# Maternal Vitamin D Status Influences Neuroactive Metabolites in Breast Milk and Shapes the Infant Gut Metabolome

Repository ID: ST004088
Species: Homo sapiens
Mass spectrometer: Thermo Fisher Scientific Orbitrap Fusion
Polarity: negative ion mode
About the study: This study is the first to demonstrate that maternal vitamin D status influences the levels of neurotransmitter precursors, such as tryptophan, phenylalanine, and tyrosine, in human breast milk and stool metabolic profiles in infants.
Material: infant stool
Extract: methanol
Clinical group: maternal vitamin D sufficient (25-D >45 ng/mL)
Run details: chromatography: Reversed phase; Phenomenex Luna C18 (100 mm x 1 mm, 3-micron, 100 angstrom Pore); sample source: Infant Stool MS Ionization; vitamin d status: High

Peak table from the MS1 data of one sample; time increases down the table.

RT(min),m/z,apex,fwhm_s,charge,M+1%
4.75,378.869,2.6e4,9,-,-
4.76,129.056,1.0e5,5,-,-
4.76,145.051,4.2e4,5,-,-
4.78,163.061,9.7e4,2,-,-
4.79,288.961,2.0e4,4,-,-
4.80,172.954,2.7e4,22,-,-
4.81,144.067,6.8e4,6,-,-
4.82,129.019,2.6e4,28,-,-
4.84,117.929,7.2e4,10,-,-
4.86,163.061,9.0e4,5,-,-
4.86,114.934,3.2e4,9,-,-
4.87,287.867,4.8e4,37,-,-
4.87,358.994,2.8e4,17,-,-
4.88,112.986,3.7e4,8,-,-
4.88,147.030,3.7e4,18,-,-
4.88,202.071,2.0e4,9,-,-
4.89,144.067,6.8e4,5,-,-
4.89,257.028,6.1e4,23,-,-
4.89,406.992,1.9e4,21,-,-
4.90,288.961,5.0e4,14,-,-
4.90,189.060,2.6e4,21,1,21
4.93,115.040,2.8e4,9,-,-
4.94,163.061,8.5e4,4,-,-
4.96,119.023,4.7e4,7,1,7
4.96,145.051,3.9e4,11,-,-
4.98,163.061,7.3e4,5,-,-
4.98,144.067,7.1e4,6,-,-
4.98,117.928,6.8e4,10,-,-
4.98,285.962,4.0e4,22,-,-
4.98,115.004,2.0e4,31,-,-
4.99,260.934,3.2e4,24,-,-
5.01,408.992,4.8e4,18,-,-
5.01,410.987,1.9e4,17,-,-
5.02,114.934,3.1e4,6,-,-
5.02,199.942,2.0e4,29,-,-
5.02,145.051,3.6e4,5,-,-
5.04,290.966,3.9e4,27,1,13
5.04,117.017,2.9e4,5,-,-
5.05,576.922,3.6e4,21,1,25
5.05,459.903,2.2e4,22,-,-
5.06,163.061,7.7e4,36,-,-
5.07,121.029,5.4e4,6,-,-
5.09,129.056,9.7e4,15,-,-
5.09,117.928,6.8e4,4,-,-
5.10,145.051,4.0e4,2,-,-
5.11,189.040,5.7e4,7,-,-
5.14,147.030,4.1e4,3,-,-
5.14,112.986,3.9e4,10,-,-
5.15,117.929,7.4e4,12,-,-
5.16,145.051,4.1e4,4,-,-
5.16,288.961,3.4e4,4,-,-
5.16,218.944,2.0e4,40,-,-
5.17,172.954,2.9e4,17,-,-
5.17,233.947,2.1e4,42,-,-
5.17,202.071,2.0e4,4,-,-
5.21,202.071,2.0e4,2,-,-
5.23,145.051,4.1e4,4,-,-
5.24,189.040,9.0e4,8,-,-
5.24,129.056,1.0e5,10,-,-
5.24,147.030,6.0e4,6,-,-
5.24,121.029,5.4e4,8,-,-
5.26,112.986,3.9e4,5,-,-
5.26,404.885,1.9e4,19,-,-
5.27,145.051,4.3e4,2,-,-
5.27,147.030,6.8e4,2,-,-
5.27,378.869,3.4e4,19,1,9
5.27,202.071,2.1e4,2,-,-
5.29,145.931,6.5e4,11,-,-
5.29,114.934,3.2e4,31,-,-
5.34,147.030,9.5e4,5,-,-
5.34,112.986,4.3e4,11,-,-
5.34,171.066,2.4e4,14,-,-
5.35,129.056,1.1e5,5,-,-
5.35,117.929,7.4e4,3,-,-
5.36,145.051,4.3e4,8,-,-
5.36,115.040,2.8e4,27,-,-
5.37,145.931,8.3e4,5,-,-
5.39,117.929,7.7e4,4,-,-
5.40,130.051,4.3e4,25,-,-
5.41,147.030,1.0e5,7,-,-
5.41,115.921,2.2e4,105,-,-
5.42,117.929,7.7e4,24,-,-
5.42,322.898,3.2e4,233,-,-
5.42,231.895,2.7e4,211,-,-
5.46,207.931,9.3e4,18,-,-
5.47,129.056,1.0e5,5,-,-
5.48,146.939,6.1e4,19,-,-
5.50,131.071,2.9e4,35,-,-
5.52,145.051,4.6e4,10,-,-
5.52,131.035,2.4e4,27,-,-
5.54,121.029,5.6e4,22,-,-
5.58,207.931,9.9e4,13,-,-
5.58,115.040,3.0e4,10,-,-
5.58,192.929,2.2e4,90,-,-
5.59,162.982,3.3e4,84,-,-
5.62,145.051,4.2e4,4,-,-
5.63,147.066,2.2e4,26,-,-
5.64,190.928,1.0e5,29,-,-
5.65,145.051,4.4e4,4,-,-
5.65,202.071,2.5e4,4,-,-
5.65,144.992,2.1e4,20,-,-
5.68,112.985,4.0e4,2,-,-
5.69,121.029,5.9e4,3,-,-
5.71,121.029,5.7e4,4,-,-
5.72,147.030,5.3e4,16,-,-
5.76,115.040,3.2e4,13,-,-
5.76,145.051,4.4e4,7,-,-
5.76,112.986,4.2e4,4,-,-
5.77,144.067,6.7e4,7,-,-
5.79,207.931,1.1e5,7,-,-
5.79,309.856,2.8e4,147,-,-
5.82,261.851,5.8e4,130,-,-
5.82,202.085,1.9e4,15,-,-
5.84,129.056,1.0e5,3,-,-
5.84,112.986,4.3e4,18,-,-
5.84,114.934,3.0e4,7,-,-
5.85,121.029,5.2e4,2,-,-
5.92,145.931,1.0e5,7,-,-
5.92,145.051,4.4e4,8,-,-
5.92,162.982,3.0e4,6,-,-
5.93,207.931,1.0e5,7,1,5
5.93,144.923,2.7e4,115,-,-
5.93,171.910,1.8e4,213,-,-
5.95,188.913,2.8e4,199,-,-
5.95,190.928,1.1e5,95,-,-
5.95,129.056,1.1e5,7,-,-
5.95,146.939,6.5e4,22,-,-
5.95,121.029,5.1e4,6,-,-
5.97,202.071,2.4e4,3,-,-
5.97,145.051,4.6e4,2,-,-
5.97,115.040,3.1e4,9,-,-
6.00,352.853,1.2e5,181,-,-
6.00,117.929,7.1e4,33,-,-
6.00,144.067,6.7e4,9,-,-
6.00,114.934,3.4e4,3,-,-
6.00,147.030,2.8e4,28,-,-
6.00,469.781,2.2e4,139,-,-
6.01,129.056,1.0e5,5,-,-
6.03,207.931,1.0e5,43,1,4
6.05,232.903,4.4e4,329,-,-
6.05,133.051,2.2e4,35,-,-
6.06,146.939,7.1e4,51,-,-
6.07,145.051,3.8e4,3,-,-
6.07,114.934,3.0e4,4,-,-
6.09,216.034,1.9e4,25,-,-
6.10,115.040,3.0e4,3,-,-
6.10,123.946,2.0e4,77,-,-
6.10,145.051,4.4e4,3,-,-
6.11,131.071,3.0e4,21,-,-
6.13,129.056,1.0e5,5,-,-
6.15,129.056,1.1e5,5,-,-
6.15,144.067,6.8e4,9,-,-
6.15,112.985,4.0e4,2,-,-
6.16,144.992,2.1e4,12,-,-
6.19,121.029,5.7e4,4,-,-
6.19,112.985,4.0e4,2,-,-
6.19,250.058,2.3e4,18,-,-
6.20,115.040,2.9e4,6,-,-
6.21,202.071,2.1e4,4,-,-
6.22,114.934,2.8e4,15,-,-
6.23,145.931,1.0e5,10,-,-
6.24,147.066,3.6e4,5,-,-
6.25,129.056,1.1e5,2,-,-
6.25,112.986,3.8e4,2,-,-
6.27,125.036,2.4e4,8,-,-
6.28,350.858,1.8e4,149,-,-
6.28,144.067,6.6e4,3,-,-
6.31,121.029,5.5e4,7,-,-
6.31,131.071,2.8e4,11,-,-
6.31,145.051,4.4e4,7,-,-
6.31,115.040,3.0e4,5,-,-
6.31,202.084,2.0e4,12,-,-
6.32,129.056,1.1e5,5,-,-
6.34,121.029,5.9e4,8,-,-
6.35,125.036,2.7e4,11,-,-
6.36,112.986,4.4e4,6,-,-
6.37,117.019,1.2e5,12,-,-
6.37,129.056,1.1e5,5,-,-
6.37,147.066,6.9e4,8,-,-
6.40,202.071,1.8e4,6,-,-
6.41,103.040,2.7e4,3,1,9
6.42,147.066,9.8e4,4,-,-
6.42,180.989,2.6e4,81,-,-
6.46,145.051,4.2e4,3,-,-
6.46,129.056,1.1e5,6,-,-
6.46,103.040,3.2e4,4,-,-
6.48,147.066,1.2e5,4,-,-
6.48,144.067,6.3e4,5,-,-
6.49,163.061,2.3e4,42,-,-
6.50,145.051,4.4e4,6,-,-
6.50,125.036,2.2e4,6,-,-
6.51,218.067,5.3e4,23,-,-
6.52,112.986,4.2e4,3,-,-
6.53,117.929,6.5e4,25,-,-
6.55,103.040,3.6e4,5,-,-
6.55,162.982,3.4e4,25,-,-
6.55,114.934,2.7e4,16,-,-
6.56,129.056,1.1e5,4,-,-
6.56,121.029,5.8e4,14,-,-
6.56,115.040,3.4e4,5,-,-
6.56,131.035,2.5e4,56,-,-
6.56,112.986,4.4e4,2,-,-
6.60,112.986,4.5e4,5,-,-
6.61,145.051,4.4e4,3,-,-
6.62,273.073,6.1e4,27,-,-
6.62,227.067,4.7e4,23,-,-
6.62,202.084,1.8e4,20,-,-
6.63,131.071,2.8e4,18,-,-
6.66,129.056,1.1e5,15,-,-
6.67,117.019,1.2e5,7,-,-
6.68,145.051,4.5e4,4,-,-
6.68,114.934,2.3e4,14,-,-
6.70,144.067,7.4e4,13,-,-
6.70,202.071,2.1e4,3,-,-
6.72,207.931,9.2e4,5,-,-
6.72,131.071,2.8e4,6,-,-
6.72,123.946,2.1e4,134,-,-
6.72,145.051,4.5e4,4,-,-
6.75,115.040,3.0e4,8,-,-
6.76,131.035,2.4e4,5,-,-
6.77,143.071,2.3e4,243,-,-
6.77,202.071,1.9e4,9,-,-
6.78,117.019,1.0e5,12,-,-
6.78,144.067,7.3e4,4,-,-
6.78,145.051,4.5e4,4,-,-
6.78,112.986,4.4e4,8,-,-
6.80,207.931,8.7e4,3,1,5
6.82,131.071,2.8e4,2,-,-
6.83,103.040,2.5e4,5,-,-
6.83,114.934,2.5e4,16,-,-
6.84,144.067,7.7e4,3,-,-
6.87,207.931,9.6e4,16,-,-
6.87,145.931,9.5e4,26,-,-
6.87,144.067,7.5e4,4,-,-
6.87,172.098,2.3e4,267,-,-
6.89,115.040,3.0e4,6,-,-
6.90,112.985,4.4e4,3,-,-
6.91,202.072,2.2e4,3,-,-
6.93,121.029,5.8e4,5,-,-
6.93,145.051,4.4e4,23,-,-
6.93,144.992,2.1e4,54,-,-
6.95,103.040,2.3e4,4,-,-
6.95,144.067,7.2e4,3,-,-
6.98,112.986,4.1e4,11,-,-
6.98,103.040,2.4e4,8,-,-
6.98,202.071,2.1e4,6,-,-
6.99,115.040,3.1e4,2,1,6
7.00,117.929,5.8e4,12,-,-
7.01,144.067,7.3e4,3,-,-
7.01,121.029,5.5e4,6,-,-
7.01,131.071,2.9e4,17,-,-
7.02,129.056,1.1e5,8,-,-
7.04,115.040,2.7e4,4,-,-
7.05,292.104,3.6e4,27,1,16
7.06,249.098,3.4e4,25,1,14
7.08,144.067,7.2e4,10,-,-
7.08,218.986,2.0e4,572,-,-
7.09,123.009,2.3e4,137,-,-
7.10,121.029,5.1e4,2,-,-
7.12,129.056,1.1e5,4,-,-
7.12,112.986,4.6e4,2,-,-
7.12,115.040,3.1e4,4,-,-
7.12,116.035,1.8e4,35,-,-
7.13,122.025,1.8e4,68,-,-
7.14,202.072,2.1e4,7,-,-
7.15,112.986,4.0e4,4,-,-
7.19,129.056,1.1e5,6,-,-
7.19,115.040,2.9e4,2,1,8
7.20,202.071,2.4e4,4,-,-
7.21,144.067,6.6e4,3,-,-
7.21,117.929,5.3e4,7,-,-
7.21,114.934,2.2e4,9,-,-
7.21,163.061,1.8e4,7,-,-
7.22,170.046,4.3e4,27,-,-
7.24,112.986,3.8e4,3,-,-
7.24,114.934,2.1e4,6,-,-
7.25,207.931,9.0e4,10,-,-
7.25,117.019,8.2e4,3,-,-
7.25,146.939,6.3e4,26,-,-
7.25,121.029,5.7e4,8,-,-
7.25,188.056,3.9e4,26,-,-
7.26,115.040,2.9e4,9,-,-
7.26,142.051,1.8e4,193,-,-
7.31,117.019,8.1e4,2,-,-
7.32,144.923,1.9e4,58,-,-
7.32,117.929,5.2e4,3,-,-
7.33,145.051,4.0e4,9,-,-
7.36,117.929,5.2e4,4,-,-
7.36,103.040,2.2e4,16,-,-
7.38,129.056,9.7e4,1,-,-
7.38,114.934,1.9e4,3,-,-
7.41,129.056,1.1e5,6,-,-
7.41,121.029,5.5e4,7,-,-
7.42,162.982,3.4e4,72,-,-
7.42,131.071,2.8e4,32,-,-
7.43,145.051,4.5e4,11,-,-
7.43,103.040,2.5e4,4,-,-
7.43,114.934,1.9e4,4,-,-
7.43,115.040,3.1e4,11,1,6
7.46,207.931,9.1e4,17,-,-
7.47,175.061,2.3e4,5,-,-
7.47,114.934,1.9e4,2,-,-
7.49,129.056,1.1e5,3,-,-
7.49,144.067,6.8e4,3,-,-
7.49,103.040,2.3e4,2,-,-
7.50,121.029,5.2e4,2,-,-
7.52,117.929,4.7e4,8,-,-
7.53,112.986,4.6e4,9,-,-
7.54,144.067,6.8e4,4,-,-
7.54,121.029,5.7e4,3,-,-
7.54,114.934,2.2e4,17,-,-
7.58,145.051,4.3e4,4,-,-
7.58,115.040,3.0e4,4,-,-
7.58,103.040,2.2e4,20,-,-
7.58,202.071,2.2e4,6,-,-
7.59,117.019,7.9e4,14,-,-
7.59,144.067,7.4e4,5,-,-
7.59,112.986,4.1e4,3,-,-
7.59,181.037,4.1e4,6,-,-
7.59,171.066,2.7e4,190,-,-
7.61,117.929,4.6e4,6,-,-
7.63,115.040,3.0e4,4,-,-
7.64,112.986,4.5e4,5,-,-
7.64,145.051,4.3e4,4,1,10
7.64,129.056,1.1e5,3,-,-
7.64,123.009,2.3e4,14,-,-
7.65,207.931,8.6e4,14,-,-
7.65,131.071,2.7e4,8,-,-
7.66,144.067,6.6e4,3,-,-
7.66,144.992,1.9e4,3,-,-
7.67,145.051,4.1e4,2,-,-
7.69,117.929,4.7e4,9,-,-
7.69,202.071,1.8e4,3,-,-
7.70,145.931,7.9e4,7,1,4
7.71,117.019,7.6e4,9,-,-
7.71,121.029,5.5e4,9,-,-
7.74,144.067,6.8e4,7,-,-
7.74,145.051,4.1e4,5,-,-
7.76,115.040,3.1e4,3,-,-
7.77,129.056,1.1e5,7,-,-
7.78,117.929,4.4e4,2,-,-
7.80,145.051,4.2e4,6,-,-
7.80,112.986,4.3e4,6,-,-
7.81,129.056,1.1e5,4,-,-
7.81,181.037,9.7e4,18,-,-
7.82,117.929,4.4e4,5,-,-
7.82,114.934,2.0e4,4,-,-
7.83,146.939,6.6e4,35,-,-
7.83,131.071,2.8e4,10,-,-
7.83,117.056,2.0e4,13,-,-
7.83,495.183,4.7e4,30,-,-
7.84,115.040,2.9e4,5,-,-
7.86,103.040,2.2e4,7,-,-
7.87,145.051,4.4e4,3,-,-
7.90,207.931,8.8e4,12,-,-
7.90,145.931,8.2e4,10,-,-
7.90,117.929,4.3e4,2,-,-
7.91,129.056,1.1e5,7,-,-
7.92,169.993,2.3e4,39,-,-
7.96,177.040,3.0e4,2,-,-
7.96,117.929,4.3e4,3,-,-
7.96,115.040,3.0e4,5,1,7
7.98,145.931,8.3e4,5,-,-
7.99,202.071,2.0e4,8,-,-
8.00,112.986,4.2e4,11,-,-
8.02,498.784,2.0e4,103,-,-
8.03,115.040,3.1e4,5,-,-
8.04,145.051,4.3e4,3,-,-
8.05,103.040,2.3e4,13,-,-
8.07,121.029,5.8e4,13,-,-
8.07,112.985,4.5e4,5,-,-
8.07,145.051,4.4e4,2,-,-
8.08,129.056,1.1e5,5,-,-
8.08,117.019,7.5e4,23,-,-
8.08,117.929,4.2e4,3,-,-
8.09,145.931,7.3e4,4,-,-
8.11,129.056,1.1e5,2,-,-
8.12,115.040,2.8e4,5,-,-
8.14,145.931,8.3e4,3,-,-
8.14,131.071,2.8e4,24,-,-
8.15,112.985,4.2e4,3,-,-
8.16,129.056,1.1e5,3,-,-
8.18,117.929,3.8e4,10,-,-
8.18,145.051,4.9e4,12,-,-
8.19,112.985,3.8e4,4,-,-
8.21,190.928,1.1e5,96,1,5
8.21,147.066,6.9e4,8,-,-
8.21,175.061,4.5e4,27,1,11
8.21,123.009,2.3e4,19,-,-
8.22,129.056,1.1e5,4,-,-
8.23,144.067,7.3e4,38,-,-
8.23,177.040,3.7e4,62,-,-
8.23,144.992,2.0e4,2,-,-
8.24,202.071,2.3e4,6,-,-
8.26,129.056,1.1e5,4,-,-
8.26,144.992,2.0e4,3,-,-
8.27,103.040,2.1e4,6,-,-
8.27,142.051,1.8e4,84,-,-
8.28,121.029,5.4e4,5,-,-
8.28,180.989,2.2e4,85,1,10
